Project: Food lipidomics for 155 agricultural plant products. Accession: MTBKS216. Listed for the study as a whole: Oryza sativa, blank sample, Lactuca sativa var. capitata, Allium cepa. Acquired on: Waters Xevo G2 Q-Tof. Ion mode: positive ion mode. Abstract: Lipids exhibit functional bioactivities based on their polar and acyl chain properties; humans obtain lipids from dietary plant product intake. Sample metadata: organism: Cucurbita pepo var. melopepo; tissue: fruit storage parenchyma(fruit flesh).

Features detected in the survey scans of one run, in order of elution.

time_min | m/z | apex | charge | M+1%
8.71 | 828.712 | 9.4e2 | - | -
8.71 | 695.448 | 6.8e2 | - | -
8.71 | 952.809 | 6.5e2 | - | -
8.73 | 827.697 | 1.8e3 | - | -
8.73 | 821.726 | 1.1e3 | - | -
8.73 | 843.685 | 8.0e2 | - | -
8.75 | 809.745 | 1.2e3 | - | -
8.75 | 704.617 | 5.8e2 | - | -
8.76 | 972.852 | 9.4e2 | - | -
8.76 | 139.047 | 7.9e2 | - | -
8.76 | 151.099 | 5.5e2 | - | -
8.76 | 792.700 | 4.5e2 | - | -
8.77 | 399.339 | 1.0e3 | - | -
8.77 | 918.820 | 8.6e2 | - | -
8.77 | 519.303 | 8.5e2 | - | -
8.77 | 937.803 | 8.0e2 | - | -
8.77 | 864.764 | 7.7e2 | - | -
8.77 | 978.847 | 7.3e2 | - | -
8.77 | 293.179 | 5.6e2 | - | -
8.79 | 929.773 | 1.5e3 | - | -
8.79 | 420.323 | 1.3e3 | - | -
8.79 | 783.727 | 5.5e2 | - | -
8.79 | 179.068 | 5.4e2 | - | -
8.79 | 676.603 | 5.2e2 | - | -
8.82 | 188.959 | 1.8e3 | - | -
8.82 | 930.764 | 1.4e3 | - | -
8.82 | 420.313 | 1.1e3 | - | -
8.82 | 951.819 | 9.3e2 | - | -
8.82 | 714.495 | 7.6e2 | - | -
8.82 | 904.816 | 6.5e2 | - | -
8.84 | 945.726 | 1.4e3 | - | -
8.84 | 815.707 | 8.8e2 | 1 | 37
8.84 | 871.713 | 7.2e2 | - | -
8.84 | 444.399 | 5.9e2 | - | -
8.84 | 393.285 | 4.8e2 | - | -
8.87 | 780.707 | 1.2e3 | - | -
8.87 | 686.647 | 1.1e3 | - | -
8.87 | 689.492 | 1.1e3 | - | -
8.87 | 195.126 | 7.6e2 | - | -
8.87 | 795.708 | 4.7e2 | - | -
8.90 | 895.717 | 1.6e3 | - | -
8.90 | 950.813 | 1.6e3 | - | -
8.90 | 912.791 | 1.3e3 | 1 | 62
8.90 | 841.727 | 7.6e2 | - | -
8.90 | 164.957 | 5.3e2 | - | -
8.92 | 338.336 | 1.2e3 | - | -
8.92 | 898.752 | 8.9e2 | - | -
8.92 | 880.723 | 7.0e2 | - | -
8.94 | 878.790 | 8.2e2 | - | -
8.94 | 780.722 | 7.8e2 | - | -
8.96 | 267.151 | 9.1e2 | - | -
8.96 | 712.501 | 6.4e2 | - | -
8.96 | 101.058 | 4.8e2 | - | -
8.96 | 716.503 | 4.8e2 | - | -
8.96 | 899.801 | 4.7e2 | - | -
8.96 | 1128.917 | 4.7e2 | - | -
8.97 | 921.732 | 1.0e3 | 1 | 61
8.97 | 199.170 | 9.3e2 | - | -
8.97 | 835.756 | 7.8e2 | - | -
8.97 | 812.766 | 7.3e2 | - | -
8.97 | 904.789 | 7.1e2 | - | -
8.97 | 1124.933 | 4.5e2 | - | -
8.99 | 782.714 | 1.5e3 | - | -
8.99 | 371.315 | 8.2e2 | - | -
8.99 | 151.098 | 6.5e2 | - | -
8.99 | 695.458 | 6.3e2 | - | -
8.99 | 846.726 | 5.4e2 | - | -
9.04 | 279.160 | 1.5e3 | - | -
9.04 | 695.579 | 1.2e3 | - | -
9.04 | 139.047 | 5.9e2 | - | -
9.07 | 797.739 | 1.2e3 | 1 | 34
9.07 | 693.441 | 1.0e3 | - | -
9.07 | 768.700 | 7.5e2 | - | -
9.07 | 807.724 | 5.7e2 | - | -
9.08 | 119.090 | 7.0e2 | - | -
9.08 | 904.829 | 6.7e2 | - | -
9.08 | 102.092 | 5.2e2 | - | -
9.09 | 888.799 | 1.3e3 | 1 | 72
9.09 | 829.724 | 9.1e2 | 1 | 82
9.09 | 968.833 | 7.4e2 | - | -
9.09 | 898.788 | 5.8e2 | - | -
9.09 | 845.692 | 4.8e2 | - | -
9.11 | 691.512 | 7.3e2 | - | -
9.11 | 780.694 | 6.5e2 | - | -
9.11 | 782.507 | 5.3e2 | - | -
9.14 | 117.092 | 7.3e2 | - | -
9.15 | 855.738 | 1.5e3 | 1 | 33
9.15 | 420.317 | 1.4e3 | - | -
9.15 | 947.737 | 9.8e2 | 1 | 82
9.15 | 693.433 | 9.2e2 | - | -
9.17 | 427.369 | 1.6e3 | - | -
9.17 | 891.809 | 1.2e3 | 1 | 86
9.17 | 888.822 | 1.1e3 | - | -
9.17 | 782.738 | 9.6e2 | - | -
9.17 | 423.400 | 9.6e2 | - | -
9.17 | 806.724 | 7.8e2 | - | -
9.17 | 821.756 | 5.9e2 | - | -
9.17 | 840.780 | 5.6e2 | - | -
9.17 | 167.085 | 5.0e2 | - | -
9.17 | 309.226 | 4.9e2 | - | -
